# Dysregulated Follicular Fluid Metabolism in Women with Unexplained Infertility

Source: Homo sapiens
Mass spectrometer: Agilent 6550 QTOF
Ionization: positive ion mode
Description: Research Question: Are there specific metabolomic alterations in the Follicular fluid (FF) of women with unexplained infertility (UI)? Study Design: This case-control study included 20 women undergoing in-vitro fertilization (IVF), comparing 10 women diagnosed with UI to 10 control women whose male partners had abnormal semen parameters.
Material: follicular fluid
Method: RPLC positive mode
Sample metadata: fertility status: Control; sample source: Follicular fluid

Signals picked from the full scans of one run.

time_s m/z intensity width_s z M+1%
1255 165.063 5.1e2 10 - -
1255 417.126 3.6e2 16 - -
1257 138.962 4.7e2 45 - -
1257 484.631 4.7e2 51 - -
1257 196.862 4.7e2 62 - -
1257 117.992 4.6e2 58 - -
1257 143.957 3.4e2 10 - -
1260 186.997 7.4e2 12 - -
1260 269.974 5.6e2 35 - -
1260 158.075 5.0e2 16 - -
1260 126.966 4.2e2 55 - -
1260 191.078 4.0e2 24 - -
1260 181.985 3.8e2 14 - -
1260 221.076 3.5e2 13 - -
1261 195.134 8.1e2 41 - -
1261 155.069 6.1e2 24 - -
1261 139.998 5.9e2 7 - -
1261 167.032 5.7e2 78 - -
1261 221.112 5.0e2 69 - -
1261 115.074 4.8e2 10 - -
1261 158.115 4.1e2 22 - -
1261 129.052 3.4e2 8 - -
1262 241.953 4.7e2 63 - -
1262 234.113 3.9e2 33 - -
1263 101.026 6.6e2 26 - -
1263 225.109 4.9e2 25 - -
1263 237.146 4.3e2 74 - -
1263 146.976 4.3e2 19 - -
1263 237.035 4.1e2 11 - -
1263 236.127 3.7e2 7 - -
1264 286.930 5.0e2 44 - -
1264 297.996 4.9e2 16 - -
1264 238.056 4.9e2 46 - -
1264 178.121 4.4e2 15 - -
1264 478.613 3.8e2 24 - -
1264 209.151 3.8e2 27 - -
1264 298.012 3.6e2 17 - -
1265 195.062 4.8e2 36 - -
1265 150.982 4.0e2 13 - -
1265 116.011 3.9e2 74 - -
